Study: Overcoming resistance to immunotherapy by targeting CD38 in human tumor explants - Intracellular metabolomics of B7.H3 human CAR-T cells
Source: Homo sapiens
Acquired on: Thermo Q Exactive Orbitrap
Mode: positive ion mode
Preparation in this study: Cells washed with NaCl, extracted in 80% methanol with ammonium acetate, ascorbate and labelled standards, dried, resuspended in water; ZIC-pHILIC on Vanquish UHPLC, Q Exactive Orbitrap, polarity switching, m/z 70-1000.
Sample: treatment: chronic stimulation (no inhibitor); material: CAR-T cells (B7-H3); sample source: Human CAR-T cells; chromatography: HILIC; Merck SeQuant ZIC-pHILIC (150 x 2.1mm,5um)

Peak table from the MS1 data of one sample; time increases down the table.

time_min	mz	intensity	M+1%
8.60	289.055	4.3e5	-
8.60	304.066	3.8e5	-
8.60	285.072	3.2e5	-
8.60	140.034	3.1e5	-
8.60	353.100	2.7e5	-
8.60	286.040	2.5e5	-
8.60	298.113	2.4e5	-
8.60	182.045	2.0e5	-
8.62	341.059	8.4e5	-
8.62	306.082	7.4e5	-
8.62	147.040	6.9e5	-
8.62	246.061	3.9e5	-
8.62	364.017	3.8e5	-
8.62	227.055	2.8e5	-
8.62	338.098	2.7e5	-
8.62	381.095	2.6e5	-
8.62	336.073	2.1e5	-
8.62	204.059	2.1e5	-
8.63	323.071	2.2e5	-
8.65	187.069	1.4e6	-
8.65	232.043	8.0e5	-
8.65	243.048	7.0e5	-
8.65	293.973	4.8e5	-
8.65	212.106	2.4e5	-
8.67	156.029	1.8e6	8
8.67	203.056	1.7e6	-
8.67	238.092	9.0e5	-
8.67	263.087	6.8e5	-
8.67	189.985	6.4e5	-
8.67	130.050	5.5e5	-
8.67	449.039	5.3e5	-
8.67	221.066	4.5e5	-
8.67	209.077	3.8e5	-
8.67	230.027	3.3e5	-
8.67	324.093	2.7e5	-
8.67	134.019	2.4e5	-
8.67	144.029	2.3e5	-
8.69	147.029	1.9e6	-
8.69	166.091	1.7e6	-
8.69	302.071	1.5e6	-
8.69	143.034	1.1e6	-
8.69	214.032	9.0e5	-
8.69	236.077	4.2e5	-
8.69	210.061	4.1e5	-
8.69	251.988	3.6e5	-
8.69	403.010	3.6e5	-
8.69	619.235	3.2e5	-
8.69	313.051	2.6e5	-
8.69	185.045	2.5e5	-
8.71	198.097	6.2e5	-
8.71	129.018	5.6e5	-
8.71	274.092	4.3e5	-
8.71	243.061	3.7e5	-
8.71	391.028	3.2e5	-
8.71	85.029	2.6e5	-
8.71	346.057	2.2e5	-
8.73	190.035	9.7e5	-
8.73	118.050	3.8e5	-
8.75	208.045	5.6e5	-
8.75	873.075	2.3e5	-
8.77	391.054	1.9e6	-
8.77	503.052	1.9e6	-
8.77	179.041	1.7e6	-
8.77	342.044	1.6e6	-
8.77	177.044	1.6e6	-
8.77	393.051	1.6e6	-
8.77	495.064	1.6e6	-
8.77	442.060	1.6e6	-
8.77	287.044	1.5e6	-
8.77	283.050	1.3e6	-
8.77	721.055	1.3e6	-
8.77	605.064	1.2e6	29
8.77	450.048	1.2e6	-
8.77	552.061	1.2e6	49
8.77	660.064	8.6e5	-
8.77	395.048	8.6e5	-
8.77	658.067	8.4e5	-
8.77	609.058	8.0e5	-
8.77	79.229	7.7e5	-
8.77	389.057	7.3e5	-
8.77	603.067	6.7e5	-
8.77	662.062	6.3e5	-
8.77	505.049	6.2e5	-
8.77	79.007	6.0e5	-
8.77	550.064	5.8e5	-
8.77	79.451	5.6e5	-
8.77	556.054	5.4e5	-
8.77	289.041	5.3e5	-
8.77	181.038	5.0e5	-
8.77	656.070	4.9e5	-
8.77	79.228	4.9e5	-
8.77	344.041	4.0e5	-
8.77	79.006	3.9e5	-
8.77	551.062	3.9e5	-
8.77	79.450	3.8e5	-
8.77	339.048	3.4e5	-
8.77	79.673	3.3e5	-
8.77	664.058	3.1e5	-
8.77	874.073	3.1e5	-
8.77	723.052	3.1e5	-
8.77	397.045	3.1e5	-
8.77	78.785	2.9e5	-
8.77	452.045	2.7e5	-
8.77	611.053	2.4e5	-
8.77	500.054	2.3e5	-
8.77	79.672	2.2e5	-
8.77	872.076	2.1e5	-
8.81	342.103	2.7e5	-
8.83	124.999	9.8e5	-
8.83	269.061	4.6e5	-
8.83	445.054	3.0e5	-
8.83	310.113	2.8e5	-
8.83	86.096	2.0e5	-
8.85	203.066	1.6e6	-
8.85	388.080	7.5e5	-
8.85	197.056	5.6e5	-
8.85	366.133	5.2e5	-
8.85	337.051	4.6e5	-
8.85	301.075	3.9e5	-
8.85	167.045	3.9e5	-
8.85	293.098	3.3e5	-
8.85	466.058	2.0e5	-
8.86	169.040	1.2e6	-
8.86	720.020	1.2e6	-
8.86	718.022	1.2e6	-
8.86	716.024	1.0e6	-
8.86	82.945	7.4e5	-
8.86	307.027	5.9e5	-
8.86	550.134	5.8e5	-
8.86	447.051	5.1e5	-
8.86	182.093	3.8e5	-
8.86	174.998	3.6e5	-
8.88	117.076	1.6e6	-
8.88	283.110	1.5e6	-
8.88	109.076	1.4e6	-
8.88	227.066	1.3e6	-
8.88	422.051	1.0e6	19
8.88	167.092	9.6e5	-
8.88	74.060	9.2e5	-
8.88	124.073	9.1e5	-
8.88	114.055	9.0e5	-
8.88	344.073	8.7e5	-
8.88	133.074	8.1e5	-
8.88	102.071	6.2e5	-
8.88	198.088	6.1e5	-
8.88	225.098	5.9e5	-
8.88	384.066	5.2e5	-
8.88	226.082	5.0e5	-
8.88	170.045	4.8e5	-
8.88	100.056	4.7e5	-
8.88	445.163	4.5e5	-
8.88	88.060	4.3e5	-
8.88	412.118	4.1e5	-
8.88	387.084	3.9e5	-
8.88	236.998	3.7e5	-
8.88	157.074	3.3e5	-
8.88	113.035	3.0e5	-
8.88	457.139	2.9e5	-
8.88	256.985	2.8e5	-
8.90	262.103	1.7e6	-
8.90	135.096	1.5e6	-
8.90	414.065	1.3e6	-
8.90	86.096	8.0e5	-
8.90	255.059	7.7e5	-
8.90	294.109	7.4e5	-
8.90	536.118	6.0e5	-
8.90	117.082	5.5e5	-
8.90	98.984	4.9e5	-
8.90	312.120	4.8e5	-
8.90	129.102	4.4e5	-
8.90	242.114	2.8e5	-
8.90	71.072	2.7e5	-
8.90	156.984	2.5e5	-
8.92	118.066	1.4e6	-
8.92	255.109	1.4e6	15
8.92	114.066	1.3e6	-
8.92	175.073	8.6e5	-
8.92	296.066	6.2e5	-
8.92	515.214	6.0e5	-
8.92	290.135	4.5e5	-
8.92	71.073	4.4e5	-
8.92	211.119	4.2e5	-
8.92	120.045	3.6e5	-
8.92	240.100	2.8e5	-
8.92	440.130	2.1e5	-
8.94	132.072	7.3e5	-
8.94	431.147	5.6e5	-
8.94	132.060	3.8e5	-
8.94	166.094	2.7e5	-
8.94	254.125	2.2e5	-
8.94	221.019	2.1e5	-
8.94	132.117	2.0e5	-
8.96	318.078	4.8e5	-
8.96	468.122	2.8e5	-
8.96	278.141	2.7e5	-
8.98	288.055	1.1e6	-
8.98	217.082	6.5e5	-
8.98	257.996	5.9e5	-
8.98	314.993	5.6e5	-
8.98	126.103	3.8e5	-
